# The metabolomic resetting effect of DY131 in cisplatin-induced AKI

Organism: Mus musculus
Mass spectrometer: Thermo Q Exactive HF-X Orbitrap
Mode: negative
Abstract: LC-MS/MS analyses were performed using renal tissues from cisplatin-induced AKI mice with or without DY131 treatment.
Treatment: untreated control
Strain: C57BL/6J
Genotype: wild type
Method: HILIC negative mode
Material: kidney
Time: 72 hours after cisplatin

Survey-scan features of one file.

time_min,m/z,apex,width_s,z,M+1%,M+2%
0.14,253.092,1.7e4,10,-,-,-
0.19,90.026,2.3e4,17,-,-,-
0.20,330.901,1.3e4,10,-,-,-
0.22,173.081,2.7e4,13,-,-,-
0.23,254.960,2.9e4,10,-,-,-
0.23,191.055,1.8e4,13,-,-,-
0.23,368.207,1.5e4,11,-,-,-
0.25,257.960,2.2e4,10,-,-,-
0.27,205.159,1.2e4,10,-,-,-
0.28,308.187,2.0e4,7,-,-,-
0.28,74.024,1.7e4,8,-,-,-
0.31,235.181,2.0e4,8,-,-,-
0.33,180.041,1.8e4,8,-,-,-
0.34,92.024,2.9e4,6,-,-,-
0.42,158.932,1.6e5,4,-,-,-
0.44,363.018,1.5e5,4,-,-,-
0.45,509.329,1.7e5,7,-,-,-
0.45,87.044,1.7e5,27,-,-,-
0.52,84.008,1.2e5,5,-,-,-
0.53,786.505,1.7e5,6,-,-,-
0.53,735.479,1.0e5,5,-,-,-
0.55,130.943,2.2e5,8,-,-,-
0.55,190.965,1.2e5,4,-,-,-
0.55,146.965,1.1e5,5,-,-,-
0.56,115.920,1.4e5,5,-,-,-
0.58,82.953,1.5e5,4,-,-,-
0.62,163.017,1.8e5,8,-,-,-
0.64,156.962,2.2e5,4,-,-,-
0.67,127.013,1.9e5,7,-,-,-
0.73,207.050,1.9e5,15,-,-,-
0.74,375.220,1.7e5,7,-,-,-
0.74,166.993,1.6e5,14,-,-,-
0.74,125.928,1.5e5,19,-,-,-
0.74,379.252,1.4e5,5,-,-,-
0.74,377.235,1.2e5,5,-,-,-
0.74,147.029,1.1e5,8,-,-,-
0.74,155.960,1.1e5,17,-,-,-
0.74,109.941,8.7e4,15,-,-,-
0.74,482.120,8.0e4,5,-,-,-
0.74,103.039,7.3e4,16,-,-,-
0.74,105.018,6.1e4,16,-,-,-
0.76,397.259,2.0e5,4,-,-,-
0.76,297.152,1.9e5,44,-,-,-
0.76,432.220,1.8e5,5,-,-,-
0.76,451.089,1.5e5,8,-,-,-
0.76,496.246,1.5e5,8,1,38,-
0.76,176.034,9.1e4,29,-,-,-
0.77,139.937,1.7e5,16,-,-,-
0.77,886.605,1.4e5,3,-,-,-
0.79,111.019,2.0e5,8,-,-,-
0.79,135.044,1.3e5,21,-,-,-
0.79,167.979,9.1e4,4,-,-,-
0.79,149.985,7.8e4,9,-,-,-
0.79,185.117,6.8e4,5,-,-,-
0.80,187.039,2.3e5,4,-,-,-
0.80,233.939,2.0e5,5,-,-,-
0.82,134.046,2.2e5,33,-,-,-
0.82,126.935,1.6e5,5,-,-,-
0.82,164.985,7.9e4,6,-,-,-
0.82,162.019,7.4e4,11,-,-,-
0.83,116.034,1.1e5,22,-,-,-
0.85,175.017,2.3e5,5,-,-,-
0.85,476.278,1.6e5,11,-,-,-
0.85,155.107,7.7e4,6,-,-,-
0.85,350.965,3.4e4,8,-,-,-
0.86,225.007,1.6e5,5,-,-,-
0.86,169.122,1.0e5,5,-,-,-
0.86,221.081,4.7e4,7,-,-,-
0.86,193.008,3.2e4,8,-,-,-
0.88,172.024,8.8e4,13,-,-,-
0.88,768.548,8.1e4,7,-,-,-
0.88,130.086,5.9e4,6,-,-,-
0.88,448.247,5.4e4,7,-,-,-
0.88,209.045,3.2e4,6,-,-,-
0.88,208.013,3.1e4,8,-,-,-
0.89,111.008,2.1e5,5,-,-,-
0.89,144.029,1.6e5,4,-,-,-
0.89,845.610,1.1e5,8,-,-,-
0.89,737.474,8.3e4,11,-,-,-
0.89,351.963,7.6e4,10,-,-,-
0.89,142.013,6.1e4,5,-,-,-
0.89,227.014,2.9e4,6,-,-,-
0.91,338.981,1.5e5,4,-,-,-
0.91,340.978,1.5e5,5,-,-,-
0.91,430.242,5.5e4,4,-,-,-
0.91,342.974,4.9e4,4,-,-,-
0.92,112.003,1.8e5,5,-,-,-
0.92,96.959,1.8e5,35,-,-,-
0.94,272.926,8.4e4,4,-,-,-
0.94,93.008,6.0e4,11,-,-,-
0.94,100.003,5.5e4,16,-,-,-
0.95,136.942,1.7e5,13,-,-,-
0.95,109.051,1.7e5,20,-,-,-
0.95,819.593,1.6e5,16,-,-,-
0.95,274.923,1.2e5,5,-,-,-
0.95,384.257,8.3e4,4,-,-,-
0.95,156.989,7.9e4,5,-,-,-
0.95,386.273,7.6e4,5,-,-,-
0.95,178.050,7.2e4,10,-,-,-
0.95,236.949,6.4e4,5,-,-,-
